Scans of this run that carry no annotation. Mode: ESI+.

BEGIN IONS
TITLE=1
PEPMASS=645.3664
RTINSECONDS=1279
69.0798 5
109.0986 20
109.1496 4
110.1118 4
125.0964 5
161.1008 6
207.0998 23
208.0977 6
229.0954 4
315.1947 29
316.1970 19
317.2084 100
317.3279 7
318.2116 23
329.1761 4
330.1840 5
645.3723 9
END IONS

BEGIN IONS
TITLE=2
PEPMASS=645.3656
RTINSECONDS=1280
109.1001 24
207.1050 17
249.2044 4
287.2035 4
293.2451 5
299.1930 6
315.1924 36
316.1941 30
317.2096 100
318.2124 28
330.1627 5
645.3695 7
END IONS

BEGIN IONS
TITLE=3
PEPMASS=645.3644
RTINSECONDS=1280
109.1009 27
189.0889 6
191.0676 3
207.1001 33
218.0849 4
221.0820 4
267.2218 4
287.2083 3
297.1776 5
315.1949 42
316.2101 11
317.2088 100
318.2100 32
341.3009 3
475.9033 4
645.3687 8
END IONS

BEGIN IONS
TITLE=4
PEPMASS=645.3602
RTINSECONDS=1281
109.1013 19
110.1043 3
165.1579 3
189.0971 3
191.0632 3
207.0988 22
231.0988 3
269.1711 3
288.2152 3
299.1954 8
315.1920 33
316.2006 25
316.2786 5
317.2068 100
318.2094 14
319.2204 3
645.3687 5
END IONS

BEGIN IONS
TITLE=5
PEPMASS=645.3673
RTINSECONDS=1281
109.1025 24
189.0556 4
207.1021 42
219.0715 4
255.0962 4
270.2642 4
299.1960 6
315.1913 40
316.1997 22
317.2090 100
318.2132 18
448.0697 4
END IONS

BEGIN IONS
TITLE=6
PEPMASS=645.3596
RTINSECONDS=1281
109.0985 27
110.1048 5
191.0658 4
207.1005 26
208.1063 4
227.1347 4
231.0936 4
237.2167 3
241.1899 5
269.1963 3
299.1935 5
315.1935 40
315.3028 4
316.1997 21
317.2100 100
318.2083 25
319.2130 4
547.4293 4
END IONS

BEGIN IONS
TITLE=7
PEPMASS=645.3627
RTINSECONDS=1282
109.0990 21
173.0737 3
191.1084 5
207.0995 26
208.1061 8
231.0962 5
231.1382 3
269.1834 4
287.2005 4
299.2000 7
315.1971 30
316.1970 19
317.2106 100
318.2159 16
329.1674 4
341.2343 4
627.3715 3
645.3693 11
END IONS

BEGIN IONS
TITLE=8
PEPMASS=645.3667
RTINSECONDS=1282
109.0984 30
167.0879 5
181.1001 5
191.0645 6
207.1010 35
208.1021 10
231.1459 5
252.2048 5
269.1810 5
287.2022 7
299.2091 7
315.1998 51
316.1997 31
317.2096 100
318.2109 35
341.2813 5
645.3688 7
END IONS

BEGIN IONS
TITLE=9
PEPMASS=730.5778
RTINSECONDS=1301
184.0858 7
237.2235 9
265.2515 8
311.2580 100
312.2614 21
325.2697 12
339.2859 79
340.2982 16
357.2864 9
371.2745 22
371.3220 11
373.2679 8
399.3001 16
575.5023 91
576.4982 40
576.6160 8
577.5087 9
593.5801 8
635.5088 16
636.5244 12
695.5289 9
696.5817 8
END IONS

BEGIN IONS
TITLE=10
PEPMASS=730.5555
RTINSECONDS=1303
219.2079 6
265.2415 8
265.2812 6
311.2558 100
312.2619 15
313.3087 6
339.2864 74
340.2889 20
371.2820 16
372.2739 8
372.3219 8
399.3128 24
400.3120 5
575.5003 86
575.6871 8
576.5002 38
577.4974 21
577.6012 5
635.5102 10
635.6306 5
636.5112 12
695.5825 10
END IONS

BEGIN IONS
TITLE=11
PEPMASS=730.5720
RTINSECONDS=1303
311.2557 90
312.2558 18
313.2615 6
325.2729 8
339.2863 100
340.2836 15
353.2620 6
357.3018 9
371.2799 12
371.3296 10
372.2886 6
399.3105 18
575.4968 95
576.5016 46
577.5057 10
577.5901 5
593.5073 7
594.5867 5
635.5220 13
636.5214 5
695.5250 7
696.5576 5
END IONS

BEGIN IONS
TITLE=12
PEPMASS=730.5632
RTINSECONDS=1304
121.0983 6
237.2367 6
265.2519 6
311.2527 76
312.2664 28
329.2724 5
339.2872 100
340.2876 14
357.2904 6
371.2735 18
387.3355 5
399.3131 18
491.4104 5
575.4958 79
575.6504 7
576.5017 36
577.4959 9
593.5403 5
594.5270 5
635.5090 12
636.5041 5
695.5491 5
END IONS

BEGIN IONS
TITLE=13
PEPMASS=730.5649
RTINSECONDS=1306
81.0720 5
210.1387 6
219.2620 5
237.2163 7
237.2729 5
265.2529 13
311.2545 100
312.2562 26
339.2864 61
340.2909 14
371.2773 21
371.3291 5
372.2891 8
399.3049 12
575.5002 89
575.7002 4
576.4987 51
577.4991 9
593.5301 8
635.5165 18
636.5378 7
730.5717 5
END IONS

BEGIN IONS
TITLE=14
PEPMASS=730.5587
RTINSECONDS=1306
237.2339 5
265.2491 8
266.2736 6
311.2598 73
312.2572 27
319.2315 5
325.2727 7
339.2887 91
340.2928 10
341.2867 6
371.2775 16
372.2678 6
399.3120 17
400.3556 7
575.5043 100
576.4993 58
577.5062 7
593.5211 9
635.5182 15
636.5004 7
695.5048 8
723.0502 5
END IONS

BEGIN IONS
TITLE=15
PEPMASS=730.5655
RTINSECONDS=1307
117.0493 4
237.2265 5
265.2644 10
311.2557 95
312.2583 15
339.2879 89
340.2860 21
371.2708 24
372.2610 6
399.2983 12
400.3032 6
575.4994 100
576.5020 55
577.5111 6
593.5076 9
594.4985 6
635.5118 10
658.3453 4
695.5516 4
END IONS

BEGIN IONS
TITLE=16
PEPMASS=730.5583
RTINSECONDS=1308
311.2546 95
312.2594 19
325.2769 6
329.2650 7
339.2876 94
339.3767 7
340.2882 27
353.2689 6
357.2990 8
371.2754 16
371.3621 6
372.2726 10
399.3057 20
530.4322 5
575.4987 100
575.6901 6
576.5047 54
577.5108 13
619.8292 6
635.5244 11
636.5167 9
695.5272 7
END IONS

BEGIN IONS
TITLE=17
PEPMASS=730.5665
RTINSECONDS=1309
237.2213 6
265.2860 6
311.2567 100
312.2561 32
339.2893 94
340.2887 16
340.3389 10
357.2891 7
371.2816 21
371.3387 8
372.2563 4
399.3092 26
400.3105 5
548.4829 4
575.4995 100
576.4973 61
576.6796 5
577.5032 9
593.5331 5
635.5211 17
636.5377 7
695.4667 6
END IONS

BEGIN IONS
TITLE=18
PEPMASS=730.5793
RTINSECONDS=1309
237.2256 5
265.2549 8
311.2551 100
312.2607 10
325.2773 4
329.2699 9
339.2869 93
340.2904 20
357.2890 5
371.2772 15
372.2830 8
399.3044 23
575.5015 98
576.5026 46
576.6155 5
577.4864 7
577.5597 8
593.5266 6
635.5225 8
636.5157 6
695.5504 5
696.5632 4
END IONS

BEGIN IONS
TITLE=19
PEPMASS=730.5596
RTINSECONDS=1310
81.0640 5
135.1165 4
219.2124 5
311.2544 100
312.2558 18
329.2658 6
339.2881 72
340.2888 30
353.2673 5
357.3224 5
371.2722 22
372.2841 6
382.3129 5
399.3129 17
400.3168 6
575.4982 91
576.4991 45
577.5273 7
593.5173 9
635.5430 12
636.5068 6
695.5153 6
END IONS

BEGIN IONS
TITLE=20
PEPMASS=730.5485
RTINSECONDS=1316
219.2099 5
311.2580 73
312.2614 13
312.3264 5
339.2867 60
340.2887 10
371.2746 16
372.2854 4
399.3064 15
399.3680 5
400.3115 6
575.4970 100
576.5013 37
576.6435 5
577.5065 10
593.5078 8
593.5776 5
594.5170 5
635.5219 10
635.6503 4
636.5011 6
695.5256 4
END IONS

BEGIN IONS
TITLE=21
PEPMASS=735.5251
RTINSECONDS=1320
379.3335 3
735.5328 100
END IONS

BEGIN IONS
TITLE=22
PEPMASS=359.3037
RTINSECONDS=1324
67.0517 16
69.0695 15
71.0845 100
81.0686 39
83.0834 43
84.0863 6
85.1004 89
86.1019 6
95.0846 91
97.0994 39
98.1024 7
99.1172 7
103.0753 8
109.0998 63
111.1141 17
113.1323 11
123.1171 27
137.1313 20
151.1460 6
267.2720 30
285.2679 11
341.2976 22
END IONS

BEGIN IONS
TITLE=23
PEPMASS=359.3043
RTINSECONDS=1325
57.0703 14
67.0555 16
69.0686 18
71.0841 100
75.0434 8
81.0685 46
83.0853 44
85.1001 91
95.0857 62
96.0881 11
97.1003 16
98.1024 9
99.1172 13
109.0986 45
111.1152 23
113.1314 7
123.1172 17
127.1457 7
137.1311 10
267.2689 40
285.2732 9
341.2994 25
END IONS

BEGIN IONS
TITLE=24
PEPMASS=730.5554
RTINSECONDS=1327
237.2247 9
247.2396 6
265.2498 6
311.2567 100
312.2572 23
329.2647 8
339.2859 96
340.2940 23
340.3770 5
341.2799 5
371.2725 19
399.3066 20
562.5945 5
575.5023 97
576.5087 50
577.5090 6
593.5089 6
594.4941 6
635.5228 13
636.5253 12
695.5258 5
730.5652 5
END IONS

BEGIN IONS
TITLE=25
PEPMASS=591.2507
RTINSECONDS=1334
259.2052 59
313.2689 100
314.2436 42
333.2318 57
335.2737 40
END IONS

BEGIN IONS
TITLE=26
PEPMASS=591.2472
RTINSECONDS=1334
97.1006 79
216.1669 59
259.2007 94
313.2622 95
314.2896 59
315.2461 100
333.2367 73
END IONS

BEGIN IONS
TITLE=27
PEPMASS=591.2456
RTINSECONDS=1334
141.1589 36
259.2039 100
333.2379 45
END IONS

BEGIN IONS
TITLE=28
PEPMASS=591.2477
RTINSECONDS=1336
259.2227 2
313.2615 3
333.2440 2
531.2346 3
559.2112 3
591.2566 100
END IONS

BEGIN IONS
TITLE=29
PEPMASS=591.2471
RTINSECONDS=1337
333.2308 100
END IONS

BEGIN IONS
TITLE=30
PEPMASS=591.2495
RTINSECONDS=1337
259.2051 2
313.2767 3
559.2700 2
591.2573 100
END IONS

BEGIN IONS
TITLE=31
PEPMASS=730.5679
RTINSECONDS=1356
122.0980 4
247.2569 4
311.2544 100
312.2579 19
313.2624 6
325.2780 7
329.2605 5
329.3165 4
339.2886 94
340.2933 16
357.3054 5
371.2855 22
372.2857 8
372.4330 4
385.2987 5
399.3113 25
400.3077 7
575.5043 22
576.4934 9
577.5728 4
635.5042 4
690.9685 4
END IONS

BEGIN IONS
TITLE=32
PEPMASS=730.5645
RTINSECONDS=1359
135.1164 4
237.2232 5
311.2570 78
312.2605 21
312.3290 4
313.2870 4
316.1930 4
325.2683 8
329.2721 4
339.2874 100
340.2863 21
340.3372 6
341.2867 4
371.2738 28
371.4259 4
372.2942 8
399.3060 24
400.3019 7
575.5032 17
576.5004 8
576.5867 5
635.5272 5
END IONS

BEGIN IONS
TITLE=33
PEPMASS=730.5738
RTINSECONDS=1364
265.2486 3
297.1739 6
311.2561 100
312.2595 16
325.2775 6
329.2698 6
339.2882 90
340.2883 20
340.3434 6
341.2892 6
357.3149 8
371.2777 30
372.2790 7
399.3167 22
400.2943 4
400.3614 4
575.5068 13
576.4991 8
576.6194 4
635.5239 7
635.6252 4
636.5238 3
END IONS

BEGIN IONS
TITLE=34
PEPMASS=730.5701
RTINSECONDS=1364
219.2623 4
237.2231 3
311.2552 100
312.2580 25
315.2026 5
317.2015 5
317.2705 6
329.2681 4
339.2867 95
340.2873 22
341.2985 5
357.2950 3
371.2788 31
372.2790 11
399.3094 35
400.3201 7
575.5048 16
576.5082 5
576.5926 3
593.5204 4
635.5300 6
700.8832 4
END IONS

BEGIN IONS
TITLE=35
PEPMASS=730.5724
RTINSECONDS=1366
238.2295 4
265.2493 5
297.1898 11
311.2572 82
312.2687 15
312.3366 8
313.2646 4
316.2054 12
317.2046 10
325.2729 4
339.2876 100
340.2986 21
357.2987 4
371.2721 22
372.2876 7
399.3087 28
400.3064 4
575.4969 24
575.6241 4
576.5093 7
594.4923 4
635.5664 4
END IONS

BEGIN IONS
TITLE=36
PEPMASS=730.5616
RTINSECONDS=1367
109.0978 5
207.1036 4
297.1846 13
311.2557 100
312.2644 14
315.1911 9
316.1997 10
317.2115 7
329.2674 5
339.2853 89
340.2892 20
341.3057 4
357.2945 5
371.2701 27
372.2979 7
399.3047 37
399.3860 10
400.3163 4
575.5012 18
575.5807 9
576.5046 8
635.5237 4
END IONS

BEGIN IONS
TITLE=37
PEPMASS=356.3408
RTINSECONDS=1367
57.0706 4
62.0593 100
62.0950 4
67.0586 4
69.0757 6
71.0847 32
81.0693 11
83.0825 14
85.1015 18
86.1079 4
95.0841 19
97.0980 7
99.1134 6
109.0992 12
110.1054 3
111.1188 4
123.1116 4
124.1118 3
338.3391 25
339.3230 29
340.3313 7
340.4221 4
END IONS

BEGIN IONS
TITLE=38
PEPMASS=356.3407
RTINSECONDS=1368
62.0598 100
63.0617 6
69.0700 4
71.0866 21
72.0858 4
81.0709 8
83.0832 8
85.0619 3
85.1009 17
95.0831 16
97.0986 7
99.1147 6
109.1007 13
123.1152 5
338.3390 18
339.3245 29
340.3326 8
END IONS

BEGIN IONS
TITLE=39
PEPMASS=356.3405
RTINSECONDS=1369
62.0596 100
63.0650 5
67.0516 8
69.0685 4
71.0842 32
81.0676 13
83.0832 11
85.1000 30
95.0847 12
97.1005 10
99.1160 4
109.0997 14
111.1134 3
123.1168 5
338.3402 23
339.3316 18
340.3273 9
END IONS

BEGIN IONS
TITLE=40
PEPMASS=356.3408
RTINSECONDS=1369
62.0591 100
63.0633 3
69.0707 5
71.0842 25
81.0691 8
83.0829 9
85.0987 20
95.0849 15
97.0991 7
109.0987 8
111.1186 6
338.3413 14
339.3264 23
340.3230 4
END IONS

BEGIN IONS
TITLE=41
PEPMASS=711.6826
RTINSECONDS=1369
311.2568 61
339.2901 37
340.2938 6
356.3514 100
357.3500 36
371.2797 18
399.3091 15
575.5001 8
695.5571 7
END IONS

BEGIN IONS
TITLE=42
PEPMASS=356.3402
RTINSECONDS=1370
57.0683 3
62.0594 100
63.0620 5
69.0670 7
71.0840 30
81.0688 11
83.0845 9
85.1003 30
95.0842 19
97.0980 8
109.0978 11
111.1145 6
123.1191 4
338.3387 22
339.3278 31
340.3335 4
END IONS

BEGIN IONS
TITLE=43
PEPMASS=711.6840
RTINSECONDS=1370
311.2563 28
312.2582 6
339.2870 26
340.2930 7
356.3506 100
357.3495 26
358.3587 5
371.2723 13
399.3013 14
399.3775 5
399.4440 3
575.4933 9
575.7048 3
635.5633 4
636.4753 3
END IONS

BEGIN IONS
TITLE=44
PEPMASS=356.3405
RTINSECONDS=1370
62.0596 100
63.0642 5
67.0544 4
69.0693 3
71.0846 27
81.0686 12
83.0854 9
85.1004 31
95.0851 17
97.0986 9
99.1142 6
109.0998 13
111.1159 4
123.1156 4
338.3394 23
339.3266 26
340.3282 9
END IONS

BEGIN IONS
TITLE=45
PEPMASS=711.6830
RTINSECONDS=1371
62.0544 4
265.2486 4
311.2492 31
312.2652 5
339.2907 29
340.2891 6
356.3507 100
357.3531 25
358.3582 3
371.2893 12
371.3515 4
381.3476 3
399.3120 8
575.5058 5
END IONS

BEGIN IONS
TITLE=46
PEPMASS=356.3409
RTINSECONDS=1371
62.0594 100
71.0844 25
81.0681 9
83.0830 7
85.1000 20
95.0853 15
97.1008 5
99.1168 3
109.1024 7
111.1164 3
123.1163 4
338.3427 12
339.3224 19
340.3351 5
END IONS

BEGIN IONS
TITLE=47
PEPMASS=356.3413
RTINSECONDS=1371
62.0595 100
63.0619 6
67.0539 7
69.0701 4
71.0850 30
81.0679 11
83.0850 11
85.1003 27
95.0841 14
97.1007 8
109.1010 11
123.1146 3
137.1292 3
338.3379 23
339.3273 32
340.3296 8
END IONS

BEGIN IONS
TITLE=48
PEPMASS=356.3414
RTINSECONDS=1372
62.0598 100
67.0537 4
71.0852 28
81.0683 11
83.0846 7
85.1013 25
95.0844 19
96.0853 3
97.1000 11
99.1166 4
109.0995 13
111.1138 5
113.1278 3
123.1162 5
338.3416 17
339.3253 27
340.3317 4
END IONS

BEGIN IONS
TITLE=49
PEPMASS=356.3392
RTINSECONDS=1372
62.0596 100
63.0625 3
69.0687 4
71.0845 20
81.0677 11
83.0836 7
85.1007 24
95.0843 16
96.0889 3
97.1010 9
99.1169 3
109.1002 7
123.1180 4
338.3403 19
339.3271 22
340.3293 6
END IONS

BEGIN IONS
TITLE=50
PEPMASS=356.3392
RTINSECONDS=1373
57.0698 5
62.0600 100
63.0634 4
67.0523 7
69.0682 14
71.0840 39
81.0688 8
83.0846 10
85.1012 32
95.0863 20
97.0986 11
99.1122 3
109.1007 13
111.1149 7
123.1177 3
137.1299 4
338.3413 21
339.3236 36
340.3202 8
END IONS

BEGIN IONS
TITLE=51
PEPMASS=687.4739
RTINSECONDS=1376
329.1624 13
330.1745 7
341.3019 100
342.3123 30
347.1848 11
347.4243 5
669.4770 5
END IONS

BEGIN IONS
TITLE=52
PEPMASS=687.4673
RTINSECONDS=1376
97.1008 7
191.0720 7
267.2660 5
269.1038 6
329.1721 16
330.1713 5
330.2376 5
341.3012 100
342.3027 29
347.1848 16
348.1911 5
669.4565 6
END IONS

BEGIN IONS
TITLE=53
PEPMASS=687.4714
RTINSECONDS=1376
71.0971 5
267.2646 5
285.1685 4
303.2896 4
329.1758 15
330.1782 6
341.3003 100
342.3067 29
343.3064 6
347.1854 11
403.2136 6
670.5753 4
END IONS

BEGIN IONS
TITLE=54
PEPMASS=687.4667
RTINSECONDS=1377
179.0981 7
234.1928 4
267.2593 4
311.1608 3
329.1774 14
330.1928 5
341.2997 100
342.3019 22
347.1906 12
403.2360 5
669.5195 4
END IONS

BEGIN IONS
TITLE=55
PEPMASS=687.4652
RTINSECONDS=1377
109.1100 4
267.2599 7
309.1316 5
312.2058 4
329.1744 13
330.1667 6
341.3033 100
342.3058 37
347.1928 14
403.2650 4
END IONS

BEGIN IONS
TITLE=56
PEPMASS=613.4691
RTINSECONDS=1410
81.0711 43
121.1012 29
123.1203 44
135.1134 40
137.1266 40
175.1487 23
259.2046 64
261.2166 66
269.2176 23
311.2552 23
315.2653 29
333.2318 37
335.2576 100
336.2571 35
337.2655 53
337.3012 43
488.4242 30
489.3355 25
563.5149 23
595.4805 39
596.4591 35
596.5315 66
END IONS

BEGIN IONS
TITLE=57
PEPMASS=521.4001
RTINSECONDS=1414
119.0882 33
191.0970 56
193.1220 79
193.1674 46
207.1614 31
351.2793 71
519.3918 100
END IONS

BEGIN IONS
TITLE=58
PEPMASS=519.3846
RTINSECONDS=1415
191.1046 100
351.2895 50
489.4023 32
END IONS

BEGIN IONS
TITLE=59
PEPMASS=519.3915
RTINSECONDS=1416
191.1037 100
315.0845 53
351.2805 81
END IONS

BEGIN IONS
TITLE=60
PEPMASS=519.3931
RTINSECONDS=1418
109.0951 4
191.1048 14
193.1180 5
351.2856 6
519.3987 100
END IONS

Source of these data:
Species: Eremophila glabra
Instrument: micrOTOF-Q II
Preparation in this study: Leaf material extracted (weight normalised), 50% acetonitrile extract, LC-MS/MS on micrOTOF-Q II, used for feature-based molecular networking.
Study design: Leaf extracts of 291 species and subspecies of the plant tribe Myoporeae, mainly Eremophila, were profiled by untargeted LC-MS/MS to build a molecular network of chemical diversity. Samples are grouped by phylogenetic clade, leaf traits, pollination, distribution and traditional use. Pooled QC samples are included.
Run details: material: leaf extract; phylogenetic clade: h14; setting: eremean
Title: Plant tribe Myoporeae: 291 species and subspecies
